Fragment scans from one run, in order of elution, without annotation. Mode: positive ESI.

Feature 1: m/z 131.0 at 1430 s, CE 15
x = [71.5,79.0,116.0];
height = [50,75,100];

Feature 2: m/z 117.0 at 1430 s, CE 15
x = [51.9,57.0,61.1,64.2,66.1,71.3,73.2,75.3,77.7,86.4,87.6,89.4,112.9,113.3];
height = [60,96,68,55,65,68,64,61,57,94,66,84,65,100];

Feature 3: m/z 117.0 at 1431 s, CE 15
x = [57.2,100.1,112.2];
height = [100,38,48];

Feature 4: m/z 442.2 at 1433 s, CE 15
x = [52.5,58.5,70.9,88.1,105.8,110.8,125.8,141.3,159.0,191.6,192.3,231.1,334.5,362.4];
height = [47,62,58,44,46,52,42,61,100,44,52,51,55,42];

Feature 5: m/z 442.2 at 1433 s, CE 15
x = [104.8,135.0,159.0,159.0,160.0,161.0,169.8,173.1,199.1,255.7,255.8,320.6,391.0,405.7];
height = [17,28,18,100,22,20,20,16,26,36,23,21,15,31];

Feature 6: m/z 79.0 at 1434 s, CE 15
x = [51.7,52.7,55.0,57.3,59.3,62.5,62.5,62.6,63.3,63.5,64.7,68.4,71.0,72.1];
height = [26,43,26,30,42,29,47,29,28,33,36,65,43,100];

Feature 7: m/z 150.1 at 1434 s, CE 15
x = [54.6,97.8,99.6,104.8,132.1,134.5,136.0,136.5,143.3];
height = [100,17,6,10,21,4,9,6,6];

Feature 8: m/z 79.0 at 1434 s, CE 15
x = [64.2];
height = [100];

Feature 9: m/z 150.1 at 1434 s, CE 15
x = [82.0];
height = [100];

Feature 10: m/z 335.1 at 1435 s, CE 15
x = [73.4,103.1,123.0,138.9,140.9,157.0,159.0,163.0,165.0,166.9,201.0,219.0,261.1,266.8];
height = [14,9,36,100,14,18,19,20,21,10,37,48,44,9];

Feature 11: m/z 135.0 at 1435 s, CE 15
x = [83.8,100.7,119.2,120.5,135.1];
height = [100,27,24,23,28];

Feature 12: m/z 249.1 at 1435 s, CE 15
x = [57.9,98.1,125.1,128.0,138.9,149.0,150.1,150.1,188.0,196.3,211.1,234.6];
height = [54,39,46,61,100,38,82,34,32,27,59,27];

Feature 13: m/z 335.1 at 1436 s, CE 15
x = [79.1,123.0,138.9,147.0,147.0,157.0,159.0,163.0,165.0,191.0,191.0,201.0,219.0,261.1];
height = [13,38,100,10,10,26,20,28,36,22,13,30,46,48];

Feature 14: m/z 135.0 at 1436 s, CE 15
x = [79.0];
height = [100];

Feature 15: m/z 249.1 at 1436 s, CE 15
x = [79.0,93.0,113.0,127.1,135.0,137.6,138.1,139.1,166.1,182.1];
height = [33,28,23,33,100,42,27,45,37,62];

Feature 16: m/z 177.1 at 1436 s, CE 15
x = [62.0,63.0,64.0,79.0,81.1,87.0,101.0,111.0,113.0,117.0,135.0,141.0,149.0,159.0];
height = [17,33,19,49,16,25,14,15,65,46,47,13,14,100];

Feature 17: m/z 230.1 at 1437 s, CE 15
x = [51.7,78.0,86.9,113.5,120.8,137.0,144.4,147.3,168.0,181.4,182.9,215.3,222.0,227.3];
height = [60,65,65,96,60,60,82,84,100,65,70,66,57,81];

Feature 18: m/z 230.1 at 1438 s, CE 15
x = [74.7,79.0,85.4,95.6,98.6,99.3,105.0,127.0,135.0,140.1,141.0,151.7,166.3,230.1];
height = [81,88,53,100,31,41,27,34,55,30,49,42,40,42];

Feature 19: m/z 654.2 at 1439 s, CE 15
x = [66.7,72.2,74.5,88.8,159.0,177.1,207.5,223.8,268.9,303.4,311.6,335.0,373.9,410.5];
height = [60,75,64,49,71,87,56,49,56,45,61,67,100,45];

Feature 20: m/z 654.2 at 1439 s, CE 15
x = [59.1,79.1,159.0,177.1,180.8,247.6,302.9,469.0,485.2,513.0,590.3,591.3,593.0,646.4];
height = [24,15,100,25,13,17,14,13,18,15,14,20,18,14];

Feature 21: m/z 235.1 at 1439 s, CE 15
x = [75.2,106.1,125.4,126.0,138.9,139.9,140.9,157.0,163.1,176.1,179.0,217.3,225.5,235.1];
height = [29,22,32,25,100,38,36,30,23,28,30,24,25,83];

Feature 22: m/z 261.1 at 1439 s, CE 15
x = [63.5,91.1,124.5,133.0,139.1,139.9,148.0,154.2,163.0,183.0,201.0,217.2,244.1,248.3];
height = [100,50,59,75,65,69,69,100,98,53,45,69,55,43];

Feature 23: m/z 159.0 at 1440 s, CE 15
x = [50.5,79.1,86.0,87.0,89.0,99.0,113.0,113.0,117.0,129.0,131.0,131.0,136.4,141.0];
height = [88,81,36,100,90,49,83,43,47,43,74,88,38,69];

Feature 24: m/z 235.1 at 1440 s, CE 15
x = [50.8,67.1,77.5,105.0,123.0,131.0,140.9,147.0,151.1,154.5,163.1,167.0,217.0,235.1];
height = [100,9,9,9,10,11,7,12,16,9,29,16,13,40];

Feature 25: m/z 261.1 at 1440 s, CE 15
x = [135.0,136.0,138.1,138.9,156.5,157.0,163.0,163.5,165.0,165.0,193.0,203.1];
height = [50,39,37,39,32,58,35,35,100,94,67,43];

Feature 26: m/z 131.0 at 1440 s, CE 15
x = [52.2,67.7,69.5,72.2,75.6,78.2,86.7,90.4,91.7,94.7,102.4,107.2,125.2,126.5];
height = [66,45,37,49,60,100,39,46,38,70,53,43,39,40];

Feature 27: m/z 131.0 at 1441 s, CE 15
x = [65.9,89.0,97.0,103.2,104.7,105.2,116.2,116.3];
height = [32,40,55,36,32,42,100,34];

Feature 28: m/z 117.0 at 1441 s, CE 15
x = [50.2,54.5,56.5,60.3,69.4,69.8,77.2,86.2,89.5,90.3,91.8,92.4,105.4,116.9];
height = [45,52,40,45,38,50,57,37,45,100,37,51,57,42];

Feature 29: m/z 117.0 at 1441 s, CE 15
x = [71.0,75.0,94.5];
height = [56,44,100];

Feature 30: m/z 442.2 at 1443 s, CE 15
x = [63.1,79.0,93.7,105.9,117.0,130.7,159.0,160.0,160.8,271.8,329.0,334.4,362.0,411.6];
height = [49,36,38,43,33,30,100,32,57,30,36,46,43,38];

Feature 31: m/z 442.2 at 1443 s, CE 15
x = [82.0,129.9,135.0,136.0,159.0,159.0,169.3,185.1,321.1,330.2,350.6,392.9,432.1,438.1];
height = [28,31,31,46,100,72,26,41,27,37,43,38,38,29];

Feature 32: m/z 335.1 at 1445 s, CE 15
x = [79.1,103.0,123.0,138.9,141.0,157.0,159.0,163.0,165.0,191.0,195.0,219.0,261.1,262.1];
height = [14,16,42,100,16,19,40,24,25,28,22,32,69,18];

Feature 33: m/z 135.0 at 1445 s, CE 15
x = [54.7,90.4,118.7];
height = [100,6,6];

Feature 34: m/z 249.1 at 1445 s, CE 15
x = [96.3,117.0,117.0,152.1,163.1,163.1,165.7,178.5,193.0,207.1,208.0,214.5,230.0,243.9];
height = [46,57,96,33,74,91,100,52,43,44,33,39,74,61];

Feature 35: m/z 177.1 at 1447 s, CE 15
x = [63.0,79.0,85.0,87.0,103.0,107.0,113.0,115.0,117.0,129.0,135.0,135.0,141.0,159.0];
height = [23,84,27,47,26,28,30,28,100,45,33,31,68,66];

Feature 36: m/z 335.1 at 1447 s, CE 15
x = [81.1,123.0,138.9,140.9,157.0,159.0,163.0,165.0,183.0,191.0,195.0,219.0,221.0,261.1];
height = [10,32,100,14,29,20,20,16,13,19,12,35,19,46];

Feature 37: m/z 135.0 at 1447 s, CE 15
x = [79.0,79.1,79.3,105.0,109.3];
height = [27,31,42,100,38];

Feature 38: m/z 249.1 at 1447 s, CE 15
x = [51.1,80.0,117.0,135.0,142.0,165.1,180.1,188.1,233.2,234.1,249.1];
height = [100,15,15,28,18,49,21,10,11,12,34];

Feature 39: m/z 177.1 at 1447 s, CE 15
x = [69.1,79.0,87.0,103.0,105.0,108.0,115.0,118.0,129.0,133.0,138.1,141.0,152.1,159.0];
height = [16,69,15,13,31,15,16,16,18,17,23,19,12,100];

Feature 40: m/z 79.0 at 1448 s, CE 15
x = [51.3,51.6,55.1,56.9,62.9,65.9,66.0,67.0,67.4,68.4,69.7,70.4,70.8,75.9];
height = [95,90,79,67,67,72,67,100,79,84,71,90,90,85];

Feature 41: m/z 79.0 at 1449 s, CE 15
x = [75.8,75.9];
height = [100,61];

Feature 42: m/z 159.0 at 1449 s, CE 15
x = [50.2,59.1,60.0,60.2,69.8,70.3,79.0,88.2,94.0,103.0,113.0,115.5,124.9,129.0];
height = [100,77,88,69,73,73,63,71,89,72,98,63,79,66];

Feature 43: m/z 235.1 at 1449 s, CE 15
x = [59.4,60.1,75.2,79.0,107.1,115.3,124.1,138.9,139.9,166.9,179.0,201.7,235.1,235.1];
height = [68,34,19,21,65,18,17,17,25,17,17,19,100,27];

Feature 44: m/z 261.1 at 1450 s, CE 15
x = [89.0,120.1,127.0,138.9,147.0,160.0,163.0,164.0,165.0,176.1,191.0,197.7,201.1,243.1];
height = [45,50,45,100,37,48,88,37,65,37,50,37,38,43];

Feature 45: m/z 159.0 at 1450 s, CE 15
x = [51.8,79.0,85.0,88.0,88.0,103.0,107.0,113.0,113.0,117.0,119.0,129.0,144.1,159.0];
height = [31,35,30,74,30,32,31,22,31,55,43,32,43,100];

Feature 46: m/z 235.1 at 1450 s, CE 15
x = [92.0,105.0,108.4,137.1,140.2,154.1,157.0,175.0,184.9,190.0,213.0,221.1,230.0];
height = [10,8,100,5,6,11,9,5,5,10,6,7,19];

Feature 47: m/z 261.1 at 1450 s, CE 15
x = [103.0,120.1,123.0,133.5,138.9,156.0,160.0,165.0,167.0,174.0,191.0,201.0,225.3,247.1];
height = [42,29,100,29,92,48,29,35,55,32,55,78,43,38];

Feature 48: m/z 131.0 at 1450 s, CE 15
x = [58.5,63.5,72.6,73.0,90.9,92.7,96.6,111.0,111.4,116.6,117.5,125.6,129.0,131.3];
height = [49,47,62,100,62,43,82,54,47,48,59,46,55,45];

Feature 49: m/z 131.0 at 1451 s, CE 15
x = [81.3,91.8,104.8,105.0,107.0];
height = [38,100,33,33,66];

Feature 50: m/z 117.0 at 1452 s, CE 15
x = [52.2,58.4,66.7,71.9,72.6,74.0,75.3,78.2,81.0,86.4,90.0,98.0,100.0,114.4];
height = [46,51,49,84,46,71,75,52,100,97,55,49,50,67];

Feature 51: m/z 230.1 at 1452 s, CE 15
x = [91.1,102.5,105.0,123.4,131.0,131.1,135.0,141.0,159.0,159.1,165.3,169.0,176.8,230.0];
height = [49,43,58,82,42,60,38,39,70,85,48,42,100,36];

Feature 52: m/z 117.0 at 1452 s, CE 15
x = [99.4];
height = [100];

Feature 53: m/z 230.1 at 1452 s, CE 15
x = [79.0,115.1,131.0,133.1,134.0,141.0,145.2,149.1,159.0,174.1,230.1,230.2];
height = [91,40,88,38,50,35,31,38,100,73,33,52];

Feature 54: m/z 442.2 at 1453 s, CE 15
x = [56.0,76.6,78.0,88.9,93.5,121.2,134.9,149.7,157.0,159.0,199.2,211.2,345.4,383.3];
height = [49,73,44,64,45,73,46,54,63,100,80,44,48,44];

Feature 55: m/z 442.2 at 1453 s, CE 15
x = [79.0,131.1,154.8,159.0,175.0,215.5,251.2,252.4,301.6,314.7,326.6,328.1,356.2,424.8];
height = [20,38,36,100,22,18,54,32,26,20,23,18,20,24];

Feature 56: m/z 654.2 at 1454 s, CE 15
x = [50.9,54.5,61.5,94.4,108.5,119.6,120.6,127.5,171.5,177.1,295.6,360.7,369.9,398.6];
height = [56,73,53,100,65,53,53,53,65,67,61,56,58,73];

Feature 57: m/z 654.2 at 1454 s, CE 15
x = [132.0,141.0,159.0,160.0,177.1,186.0,191.5,235.1,335.1,358.2,377.0,394.4,495.4,504.9];
height = [28,37,32,31,100,42,57,39,36,36,37,43,40,78];

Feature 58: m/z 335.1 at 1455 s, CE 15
x = [123.0,138.9,141.0,157.0,159.0,163.0,165.0,191.0,195.0,201.0,219.0,261.1,262.1,321.1];
height = [37,100,14,22,28,19,35,15,20,22,36,45,12,13];

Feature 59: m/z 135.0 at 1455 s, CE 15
x = [53.2,82.4,135.0];
height = [51,100,63];

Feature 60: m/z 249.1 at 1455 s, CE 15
x = [60.8,62.2,72.2,87.3,107.8,157.8,183.7,198.1,249.2];
height = [87,50,100,90,60,73,87,56,83];

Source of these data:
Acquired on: Waters SYNAPT G2-S
